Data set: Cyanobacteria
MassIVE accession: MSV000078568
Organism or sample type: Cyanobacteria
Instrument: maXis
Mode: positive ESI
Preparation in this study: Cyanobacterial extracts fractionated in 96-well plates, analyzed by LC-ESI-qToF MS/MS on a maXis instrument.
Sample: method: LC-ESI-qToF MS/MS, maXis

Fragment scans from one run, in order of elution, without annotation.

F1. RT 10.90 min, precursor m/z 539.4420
129.988 = 6
221.139 = 7
226.091 = 6
226.950 = 22
254.898 = 6
261.145 = 58
262.152 = 11
265.960 = 9
270.980 = 8
271.082 = 7
282.314 = 7
331.212 = 8
371.163 = 7
469.276 = 6
475.292 = 9
507.311 = 10
507.806 = 7
520.452 = 7
520.573 = 12
536.399 = 6
536.587 = 15
536.613 = 28
537.036 = 8
537.333 = 14
537.371 = 18
537.581 = 7
537.617 = 13
539.444 = 100

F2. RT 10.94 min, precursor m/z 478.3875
127.156 = 15
149.020 = 37
172.034 = 14
184.968 = 15
186.088 = 14
243.946 = 15
265.161 = 16
271.978 = 16
289.185 = 18
295.189 = 15
325.055 = 14
340.201 = 12
342.057 = 14
361.133 = 13
361.863 = 13
409.287 = 13
410.855 = 14
433.336 = 14
441.249 = 15
441.301 = 100
441.383 = 14
459.277 = 16
475.267 = 16
475.500 = 14
476.258 = 19
476.322 = 16
476.413 = 13
476.513 = 14

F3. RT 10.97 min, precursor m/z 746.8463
158.963 = 2
653.324 = 2
693.354 = 6
709.383 = 100
710.387 = 41
711.384 = 15
746.851 = 4

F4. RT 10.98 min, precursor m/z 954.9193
158.964 = 8
226.952 = 19
261.146 = 14
270.978 = 6
274.198 = 7
362.930 = 10
380.088 = 6
438.509 = 12
441.299 = 11
448.364 = 7
455.312 = 10
487.247 = 6
494.574 = 9
522.597 = 100
522.793 = 8
523.606 = 47
524.605 = 6
525.363 = 6
539.443 = 8
539.586 = 6
540.451 = 7
541.466 = 7
542.817 = 6
570.938 = 8
633.435 = 7
741.331 = 7
788.375 = 6
799.557 = 6

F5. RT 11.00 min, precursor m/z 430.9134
127.148 = 6
141.162 = 5
149.023 = 9
158.966 = 11
159.967 = 5
204.086 = 4
215.098 = 6
226.848 = 6
226.950 = 100
228.963 = 5
252.875 = 6
275.155 = 8
294.936 = 5
311.289 = 8
345.162 = 4
362.130 = 4
391.107 = 4
398.244 = 6
415.253 = 6
428.279 = 7
428.386 = 6
428.984 = 4
429.175 = 4
429.225 = 5
429.319 = 13
429.387 = 6

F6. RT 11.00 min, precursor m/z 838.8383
129.983 = 9
154.065 = 8
155.107 = 8
158.963 = 7
226.952 = 100
265.960 = 7
277.148 = 8
332.865 = 8
345.121 = 8
349.915 = 8
362.923 = 11
380.820 = 8
408.070 = 8
421.212 = 8
430.911 = 25
441.289 = 13
482.944 = 8
494.595 = 8
498.904 = 21
522.600 = 12
545.359 = 10
563.837 = 8
566.890 = 40
567.893 = 7
617.287 = 7
634.880 = 9
702.467 = 7
702.851 = 28

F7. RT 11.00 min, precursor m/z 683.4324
133.082 = 6
158.962 = 6
227.952 = 6
235.141 = 7
265.089 = 7
323.129 = 6
325.074 = 6
333.948 = 6
343.220 = 6
379.920 = 11
381.139 = 8
387.244 = 7
388.843 = 7
437.255 = 7
485.405 = 8
492.243 = 7
501.845 = 6
503.407 = 8
531.381 = 7
604.586 = 6
613.327 = 8
614.334 = 10
616.476 = 7
621.720 = 7
631.030 = 9
669.185 = 6
681.418 = 13
683.430 = 100

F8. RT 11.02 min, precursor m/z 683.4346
158.960 = 8
209.951 = 8
215.124 = 8
226.950 = 14
239.140 = 8
243.937 = 10
254.881 = 7
269.017 = 8
297.280 = 7
311.926 = 8
330.172 = 9
335.221 = 8
362.921 = 7
431.237 = 8
441.204 = 7
451.345 = 7
465.234 = 8
531.215 = 7
543.324 = 7
549.754 = 7
592.820 = 7
601.316 = 8
613.344 = 12
636.631 = 9
680.523 = 7
681.397 = 8
681.448 = 10
683.433 = 100

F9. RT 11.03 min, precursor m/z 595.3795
98.959 = 8
184.889 = 18
187.008 = 8
189.046 = 8
216.923 = 11
218.082 = 10
226.949 = 25
230.111 = 9
285.260 = 10
362.922 = 10
388.855 = 8
402.217 = 8
436.414 = 8
493.564 = 12
495.281 = 8
511.224 = 8
525.283 = 34
526.290 = 12
538.599 = 10
550.618 = 9
562.388 = 8
592.549 = 8
592.646 = 8
592.883 = 8
593.373 = 11
593.453 = 15
593.642 = 8
595.380 = 100

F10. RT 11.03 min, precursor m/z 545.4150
129.989 = 7
149.130 = 5
209.037 = 8
212.075 = 6
243.938 = 9
245.114 = 7
263.141 = 7
271.980 = 5
272.995 = 6
293.218 = 6
294.203 = 5
294.227 = 8
331.192 = 6
332.186 = 6
340.963 = 5
407.949 = 6
413.070 = 6
425.199 = 5
481.256 = 13
510.338 = 6
510.832 = 5
512.854 = 5
527.350 = 5
542.322 = 6
543.270 = 7
543.379 = 10
543.555 = 6
545.415 = 100

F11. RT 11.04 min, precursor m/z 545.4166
150.124 = 3
177.111 = 3
187.066 = 3
204.124 = 3
226.943 = 3
284.787 = 5
293.211 = 5
294.218 = 3
320.866 = 4
339.151 = 3
399.182 = 4
402.290 = 3
441.310 = 3
479.417 = 4
481.206 = 4
481.253 = 3
496.918 = 3
503.216 = 3
510.841 = 4
521.023 = 3
525.316 = 3
542.306 = 5
542.363 = 5
542.443 = 3
543.242 = 3
543.306 = 5
543.379 = 5
545.416 = 100

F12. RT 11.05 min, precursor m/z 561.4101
125.110 = 8
151.081 = 7
155.115 = 8
179.140 = 7
184.911 = 7
227.949 = 6
235.133 = 6
243.115 = 6
256.266 = 6
273.180 = 6
274.135 = 7
274.207 = 6
291.891 = 9
333.203 = 16
334.210 = 6
334.246 = 6
362.935 = 8
401.939 = 6
404.909 = 6
419.263 = 6
427.286 = 7
455.334 = 7
529.837 = 7
558.399 = 7
558.503 = 6
558.841 = 7
559.834 = 6
561.409 = 100

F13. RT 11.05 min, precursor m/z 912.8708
158.961 = 3
226.954 = 9
227.949 = 3
245.124 = 2
248.143 = 3
265.180 = 3
312.159 = 3
336.930 = 2
362.925 = 4
363.928 = 3
372.824 = 3
387.390 = 3
430.139 = 3
469.926 = 3
480.495 = 3
484.363 = 3
493.596 = 3
494.566 = 100
495.049 = 3
495.569 = 30
496.566 = 14
499.891 = 3
522.592 = 8
571.959 = 3
608.893 = 3
685.940 = 3
763.426 = 3
910.729 = 3

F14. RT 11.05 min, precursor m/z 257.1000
185.043 = 8
187.055 = 7
214.130 = 12
225.268 = 7
239.147 = 8
247.874 = 10
255.082 = 7
255.165 = 11
255.206 = 7
257.098 = 100

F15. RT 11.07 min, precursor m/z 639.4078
122.097 = 6
158.971 = 6
165.015 = 6
226.951 = 11
282.325 = 6
283.263 = 8
284.274 = 6
311.295 = 11
362.942 = 5
367.197 = 6
378.902 = 6
379.254 = 5
439.857 = 5
469.216 = 8
478.543 = 5
487.273 = 7
520.583 = 6
553.311 = 5
566.883 = 6
569.319 = 9
570.322 = 6
571.327 = 8
573.856 = 6
590.383 = 5
637.391 = 6
637.419 = 7
637.518 = 6
639.410 = 100

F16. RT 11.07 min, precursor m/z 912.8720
123.113 = 3
149.063 = 3
158.958 = 3
184.885 = 3
226.953 = 12
242.288 = 3
242.924 = 3
306.106 = 3
330.778 = 3
362.919 = 3
365.186 = 3
398.368 = 3
410.911 = 3
481.532 = 2
494.567 = 100
494.655 = 3
495.569 = 33
496.569 = 8
497.578 = 3
500.922 = 3
502.877 = 3
518.497 = 3
556.769 = 2
628.221 = 2
767.337 = 2
812.563 = 2
909.641 = 4
910.552 = 4

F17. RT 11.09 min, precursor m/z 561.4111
130.161 = 5
185.896 = 6
223.096 = 5
226.955 = 4
227.001 = 4
237.111 = 4
259.937 = 3
275.131 = 5
287.970 = 3
291.986 = 4
310.313 = 3
333.204 = 36
334.205 = 5
379.300 = 4
425.123 = 4
427.296 = 4
447.175 = 4
450.476 = 5
458.320 = 4
493.384 = 4
519.462 = 4
526.320 = 4
530.318 = 4
533.016 = 4
558.344 = 4
559.464 = 6
559.505 = 7
561.411 = 100

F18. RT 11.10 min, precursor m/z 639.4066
187.145 = 8
199.100 = 7
219.113 = 8
226.952 = 17
227.960 = 7
257.079 = 8
265.972 = 7
279.203 = 7
283.261 = 7
284.818 = 10
288.136 = 7
296.993 = 7
314.171 = 7
333.970 = 9
364.939 = 7
371.166 = 6
379.926 = 9
438.197 = 7
505.822 = 8
521.605 = 8
542.431 = 7
569.307 = 12
606.880 = 8
636.392 = 8
637.346 = 14
637.444 = 12
637.512 = 9
639.407 = 100

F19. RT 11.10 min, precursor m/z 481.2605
141.161 = 7
149.020 = 6
192.094 = 5
211.231 = 5
226.948 = 6
243.951 = 6
254.279 = 5
262.126 = 5
266.098 = 5
276.165 = 7
280.099 = 5
284.311 = 5
294.313 = 5
312.089 = 5
315.159 = 7
323.180 = 5
345.888 = 6
359.137 = 5
412.226 = 8
440.349 = 6
441.298 = 43
442.291 = 11
458.107 = 6
464.521 = 5
478.442 = 5
478.486 = 8
479.255 = 5
481.264 = 100

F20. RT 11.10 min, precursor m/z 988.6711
200.129 = 9
216.112 = 8
226.950 = 21
243.937 = 8
294.935 = 8
306.894 = 8
325.948 = 7
342.216 = 21
344.223 = 13
362.921 = 17
379.913 = 12
455.321 = 9
494.577 = 13
495.561 = 8
498.912 = 9
540.736 = 8
566.889 = 8
673.736 = 8
709.380 = 100
710.384 = 53
711.382 = 45
711.560 = 8
712.385 = 37
713.417 = 7
714.137 = 10
720.838 = 7
787.850 = 9
988.673 = 42

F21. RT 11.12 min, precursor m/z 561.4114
108.086 = 2
129.052 = 1
130.160 = 1
226.957 = 2
251.204 = 1
256.199 = 1
265.972 = 1
273.154 = 1
273.186 = 2
333.204 = 14
334.208 = 4
359.975 = 1
427.280 = 1
439.248 = 1
457.409 = 1
486.359 = 2
492.178 = 1
502.401 = 2
515.313 = 1
527.801 = 1
558.442 = 1
558.557 = 2
558.809 = 1
558.893 = 1
559.347 = 2
559.384 = 3
559.459 = 2
561.413 = 100

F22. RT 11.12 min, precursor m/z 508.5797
141.169 = 6
167.035 = 4
200.101 = 5
216.921 = 4
226.949 = 6
257.272 = 4
257.304 = 5
270.309 = 5
271.948 = 5
303.109 = 4
337.168 = 6
370.936 = 5
371.178 = 5
433.751 = 4
437.220 = 12
438.226 = 4
441.294 = 10
442.302 = 6
467.342 = 5
469.327 = 4
470.324 = 4
474.208 = 4
491.441 = 5
492.554 = 5
505.352 = 4
506.322 = 5
506.558 = 4
508.581 = 100

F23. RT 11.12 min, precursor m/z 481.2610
158.967 = 9
193.127 = 11
210.087 = 8
226.949 = 8
240.266 = 8
243.942 = 14
250.057 = 7
266.098 = 9
275.164 = 7
277.175 = 10
286.314 = 9
303.226 = 10
344.878 = 8
380.887 = 7
417.149 = 6
423.209 = 7
439.281 = 7
441.297 = 90
442.298 = 14
448.266 = 9
461.282 = 7
464.442 = 9
478.782 = 7
479.104 = 8
479.235 = 15
479.267 = 7
479.370 = 9
481.263 = 100

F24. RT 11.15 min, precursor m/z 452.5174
150.039 = 13
184.205 = 7
189.080 = 9
216.932 = 7
228.957 = 8
242.281 = 9
294.180 = 7
298.311 = 10
313.205 = 7
318.901 = 7
333.010 = 8
338.378 = 7
357.671 = 7
413.259 = 6
419.253 = 14
419.752 = 11
449.332 = 9
450.231 = 7
450.424 = 7
450.488 = 8
452.520 = 100

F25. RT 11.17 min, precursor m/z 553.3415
129.987 = 2
287.151 = 2
326.350 = 2
441.214 = 10
442.214 = 2
497.277 = 100
498.282 = 28
499.284 = 4
500.289 = 3
550.626 = 9
551.350 = 17
551.629 = 3
551.823 = 3

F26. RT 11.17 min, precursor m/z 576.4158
175.961 = 9
189.000 = 9
210.843 = 11
217.049 = 9
251.047 = 22
272.200 = 10
307.109 = 45
308.107 = 10
310.316 = 10
363.170 = 81
364.176 = 30
407.206 = 10
419.234 = 16
420.238 = 10
439.142 = 14
475.296 = 48
476.296 = 15
493.574 = 10
520.349 = 100
521.358 = 43
522.355 = 11
532.542 = 9
539.292 = 11
540.369 = 10
573.368 = 9
573.420 = 20
574.412 = 12
576.412 = 22

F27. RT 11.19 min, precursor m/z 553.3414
181.951 = 3
199.097 = 4
226.214 = 3
254.286 = 5
256.263 = 3
265.979 = 4
297.295 = 3
298.308 = 3
332.158 = 3
385.162 = 4
409.230 = 3
417.249 = 3
418.962 = 3
420.893 = 3
441.215 = 13
480.932 = 5
482.291 = 3
497.061 = 4
497.280 = 100
498.284 = 35
499.289 = 5
504.253 = 3
509.392 = 3
550.623 = 8
551.360 = 38
551.627 = 6
551.826 = 10
553.336 = 4

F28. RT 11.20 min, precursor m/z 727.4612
121.013 = 8
201.059 = 8
226.952 = 17
252.874 = 9
287.167 = 8
305.174 = 9
309.987 = 8
362.908 = 8
457.853 = 8
467.342 = 9
490.102 = 8
494.573 = 14
500.542 = 8
508.292 = 10
524.829 = 9
525.139 = 9
533.449 = 10
595.836 = 9
657.384 = 10
660.777 = 8
662.456 = 8
683.473 = 8
685.458 = 11
686.435 = 8
724.531 = 8
724.697 = 8
725.475 = 14
727.461 = 100

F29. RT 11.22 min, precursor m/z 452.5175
158.968 = 6
175.015 = 8
182.900 = 6
217.108 = 8
223.242 = 8
239.154 = 7
275.204 = 6
315.162 = 8
324.148 = 7
328.357 = 7
383.070 = 7
385.235 = 6
387.359 = 7
419.263 = 10
449.219 = 6
449.291 = 10
449.348 = 7
450.506 = 6
452.519 = 100

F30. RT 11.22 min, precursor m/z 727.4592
119.087 = 6
158.149 = 7
226.954 = 18
252.880 = 7
272.198 = 7
298.924 = 8
309.168 = 7
311.928 = 7
317.900 = 7
320.872 = 11
362.025 = 6
377.168 = 7
388.853 = 7
394.884 = 6
437.211 = 7
494.557 = 6
497.576 = 6
521.874 = 7
592.925 = 7
663.070 = 6
685.444 = 18
686.439 = 7
687.466 = 6
707.151 = 6
724.991 = 7
725.409 = 6
725.541 = 6
727.459 = 100

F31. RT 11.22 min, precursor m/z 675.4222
107.968 = 10
135.002 = 9
158.969 = 11
200.952 = 23
226.951 = 27
237.072 = 9
243.077 = 10
257.101 = 10
265.971 = 12
269.973 = 9
270.976 = 9
283.319 = 11
309.000 = 11
331.183 = 19
336.931 = 11
351.123 = 9
402.966 = 10
419.206 = 9
469.920 = 17
471.352 = 9
474.942 = 9
540.885 = 9
639.978 = 10
671.491 = 10
672.437 = 9
672.925 = 9
673.143 = 11
675.422 = 100

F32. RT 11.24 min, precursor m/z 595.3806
103.088 = 10
120.999 = 8
155.068 = 7
178.994 = 7
200.100 = 7
226.951 = 15
239.234 = 8
241.217 = 7
243.119 = 8
254.286 = 7
255.298 = 8
268.297 = 9
294.940 = 7
296.324 = 8
305.288 = 7
311.942 = 9
388.844 = 7
394.429 = 7
511.171 = 8
512.297 = 7
525.292 = 9
538.579 = 8
539.565 = 7
562.866 = 8
571.968 = 7
592.342 = 7
592.639 = 7
595.380 = 100

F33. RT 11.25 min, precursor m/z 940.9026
121.065 = 7
135.006 = 8
158.965 = 7
210.052 = 8
226.952 = 23
228.954 = 7
243.945 = 7
265.961 = 14
288.190 = 6
336.937 = 7
346.236 = 7
347.333 = 7
362.925 = 17
434.281 = 8
457.856 = 7
494.565 = 100
494.654 = 8
495.566 = 38
498.894 = 10
522.596 = 41
523.599 = 18
566.888 = 11
571.883 = 7
634.885 = 13
636.869 = 8
739.839 = 8
775.844 = 8
906.838 = 8

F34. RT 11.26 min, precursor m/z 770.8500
150.127 = 11
158.965 = 27
173.079 = 14
205.086 = 10
226.952 = 100
236.098 = 13
261.908 = 11
265.964 = 24
295.130 = 11
315.182 = 16
322.276 = 12
323.227 = 13
362.926 = 23
377.199 = 11
389.215 = 10
416.972 = 11
417.244 = 12
430.913 = 25
489.392 = 10
494.560 = 11
498.894 = 40
500.906 = 11
550.760 = 15
566.894 = 26
568.343 = 11
634.868 = 20
686.447 = 12
726.356 = 18

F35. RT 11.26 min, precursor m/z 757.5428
129.988 = 7
145.028 = 8
158.978 = 7
165.014 = 7
169.097 = 8
183.059 = 7
226.949 = 15
243.942 = 6
247.138 = 7
265.961 = 7
300.982 = 8
341.214 = 7
352.804 = 7
386.188 = 8
422.894 = 7
430.911 = 9
447.234 = 7
484.942 = 7
494.580 = 7
498.894 = 7
600.562 = 7
624.897 = 7
712.384 = 14
713.384 = 14
714.393 = 9
755.371 = 7
755.452 = 15
757.545 = 100

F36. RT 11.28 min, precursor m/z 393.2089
105.951 = 3
149.024 = 3
158.964 = 5
197.972 = 3
226.954 = 5
243.128 = 4
245.985 = 3
247.051 = 3
251.156 = 3
266.878 = 3
268.053 = 3
312.234 = 3
329.237 = 6
389.685 = 4
391.152 = 4
391.204 = 3
391.238 = 2
393.211 = 100

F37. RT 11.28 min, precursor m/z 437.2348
128.957 = 4
158.966 = 4
184.888 = 10
186.223 = 5
240.266 = 3
252.872 = 2
284.331 = 4
301.147 = 4
315.152 = 4
320.870 = 4
321.858 = 3
336.218 = 4
371.163 = 14
374.268 = 3
388.331 = 4
434.288 = 6
434.705 = 5
435.232 = 12
435.298 = 3
435.390 = 3
437.234 = 100

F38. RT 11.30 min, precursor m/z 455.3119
165.040 = 5
171.006 = 6
184.894 = 9
226.950 = 5
227.961 = 6
230.245 = 7
242.170 = 8
270.329 = 7
287.035 = 5
305.309 = 8
320.855 = 5
355.221 = 6
370.150 = 6
386.184 = 6
411.450 = 6
412.355 = 6
413.265 = 10
415.075 = 5
425.274 = 8
452.292 = 7
452.349 = 9
452.517 = 100
453.246 = 8
453.260 = 6
453.351 = 6
453.521 = 86
453.781 = 11
455.311 = 88

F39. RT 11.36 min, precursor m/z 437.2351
106.064 = 4
122.094 = 4
123.040 = 5
135.002 = 5
158.156 = 6
182.900 = 5
184.890 = 4
201.076 = 5
232.992 = 4
252.875 = 5
300.975 = 6
320.866 = 6
321.865 = 7
322.859 = 5
366.130 = 6
368.996 = 4
369.868 = 6
371.180 = 7
373.151 = 5
375.269 = 6
398.261 = 6
408.678 = 5
428.495 = 4
434.207 = 6
434.288 = 10
435.220 = 6
435.284 = 9
437.235 = 100

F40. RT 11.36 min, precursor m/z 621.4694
168.073 = 8
173.079 = 8
207.100 = 12
216.924 = 11
223.132 = 16
225.077 = 8
253.103 = 13
297.206 = 8
311.305 = 10
314.273 = 8
338.356 = 9
394.276 = 8
407.271 = 15
408.276 = 8
437.223 = 14
510.875 = 8
520.572 = 12
551.325 = 10
581.341 = 11
586.386 = 9
604.463 = 10
618.374 = 12
618.473 = 8
619.348 = 11
619.401 = 18
619.462 = 21
619.650 = 11
621.468 = 100

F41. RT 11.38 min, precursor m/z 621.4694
139.032 = 9
147.998 = 8
153.056 = 9
197.975 = 8
223.125 = 12
226.951 = 10
244.060 = 8
253.115 = 10
281.130 = 8
297.271 = 10
309.161 = 11
309.206 = 8
335.254 = 11
337.200 = 13
340.357 = 17
403.988 = 8
415.924 = 7
430.982 = 7
487.997 = 7
511.356 = 7
552.241 = 7
604.464 = 7
618.130 = 11
618.464 = 9
619.379 = 14
619.436 = 13
619.485 = 7
621.469 = 100

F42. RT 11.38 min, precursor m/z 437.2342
184.889 = 7
196.943 = 6
219.104 = 5
229.132 = 6
232.989 = 5
286.327 = 7
323.910 = 4
339.393 = 6
357.197 = 5
367.193 = 5
371.160 = 9
372.985 = 5
389.166 = 5
391.301 = 6
393.797 = 5
434.282 = 10
435.187 = 4
435.219 = 15
435.293 = 10
437.236 = 100

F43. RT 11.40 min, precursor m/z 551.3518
111.084 = 11
133.098 = 8
177.114 = 11
184.894 = 7
239.240 = 8
240.269 = 10
254.279 = 6
256.258 = 7
259.129 = 6
282.318 = 7
310.313 = 6
336.243 = 7
345.114 = 8
366.381 = 6
370.365 = 8
383.015 = 7
416.976 = 6
451.452 = 6
464.514 = 7
465.241 = 8
481.263 = 25
482.534 = 6
483.367 = 9
492.536 = 7
503.403 = 9
517.341 = 7
549.424 = 16
551.350 = 100

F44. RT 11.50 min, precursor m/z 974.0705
173.089 = 5
226.954 = 16
240.239 = 5
243.949 = 5
289.182 = 8
362.927 = 14
364.935 = 5
367.057 = 4
379.178 = 5
430.915 = 26
441.296 = 5
441.325 = 6
465.216 = 4
494.569 = 100
495.569 = 43
498.900 = 9
502.519 = 5
522.598 = 10
567.885 = 5
611.520 = 5
702.860 = 6
770.836 = 5
771.867 = 6
838.835 = 5
922.794 = 5
941.008 = 4
971.304 = 6
972.259 = 5

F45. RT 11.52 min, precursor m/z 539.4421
129.986 = 8
209.078 = 10
226.953 = 15
245.059 = 8
256.261 = 12
261.145 = 43
262.148 = 12
265.957 = 20
266.966 = 8
268.296 = 8
275.104 = 8
284.299 = 13
313.233 = 8
336.928 = 10
338.162 = 8
404.935 = 8
455.313 = 8
469.335 = 18
472.891 = 8
492.550 = 22
502.494 = 26
521.532 = 8
536.577 = 73
537.264 = 10
537.335 = 18
537.415 = 8
537.581 = 45
539.442 = 100

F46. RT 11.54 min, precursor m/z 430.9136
90.990 = 5
123.940 = 4
128.147 = 4
147.853 = 5
158.831 = 5
158.964 = 26
159.064 = 5
187.965 = 6
209.110 = 4
221.133 = 4
226.952 = 100
227.966 = 5
228.956 = 4
294.940 = 5
309.189 = 4
311.302 = 5
332.119 = 4
362.929 = 7
363.151 = 5
364.909 = 4
390.359 = 5
395.379 = 5
397.241 = 6
415.257 = 7
416.258 = 5
428.299 = 4
429.172 = 4
429.321 = 21

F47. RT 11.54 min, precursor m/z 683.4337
149.044 = 11
150.049 = 6
158.976 = 6
161.099 = 6
175.117 = 7
221.087 = 7
224.066 = 7
226.952 = 18
245.109 = 6
261.055 = 6
281.112 = 6
311.141 = 6
329.245 = 6
341.028 = 7
342.020 = 6
343.005 = 10
355.070 = 9
355.193 = 6
355.219 = 7
413.036 = 7
415.332 = 7
429.086 = 10
430.088 = 8
613.341 = 11
614.262 = 7
630.323 = 6
681.527 = 12
683.435 = 100

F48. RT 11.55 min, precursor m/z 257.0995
120.982 = 6
147.121 = 8
187.061 = 7
193.202 = 9
212.143 = 6
226.130 = 5
257.102 = 100

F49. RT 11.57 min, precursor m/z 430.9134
88.092 = 4
90.974 = 4
158.964 = 16
163.113 = 4
167.033 = 5
177.011 = 5
184.889 = 5
198.999 = 5
206.171 = 4
210.096 = 4
226.953 = 100
227.959 = 6
247.918 = 4
257.134 = 4
265.962 = 5
294.941 = 5
298.020 = 7
311.291 = 7
320.862 = 4
325.066 = 5
362.932 = 6
374.264 = 4
388.410 = 4
427.721 = 4
428.236 = 5
429.173 = 12
429.235 = 4
429.318 = 11

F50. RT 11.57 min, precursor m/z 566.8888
90.977 = 21
158.966 = 27
163.851 = 9
189.089 = 9
222.975 = 10
226.952 = 100
227.947 = 10
240.140 = 10
265.961 = 14
268.297 = 10
283.272 = 9
294.938 = 30
296.308 = 9
314.281 = 10
338.342 = 9
357.150 = 9
362.925 = 59
430.748 = 10
430.913 = 30
431.915 = 14
432.919 = 11
434.876 = 10
459.046 = 10
498.322 = 11
510.563 = 9
548.568 = 11
565.316 = 10
565.362 = 21

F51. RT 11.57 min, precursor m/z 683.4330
107.966 = 5
150.134 = 6
156.086 = 6
158.967 = 10
189.028 = 5
200.098 = 6
200.239 = 6
221.083 = 5
226.950 = 8
260.229 = 6
265.071 = 7
288.173 = 5
341.022 = 8
345.008 = 5
359.029 = 7
393.912 = 5
401.990 = 5
429.091 = 14
543.304 = 5
613.380 = 6
614.357 = 6
614.526 = 6
615.483 = 6
639.374 = 5
664.448 = 5
681.402 = 8
681.462 = 9
683.434 = 100
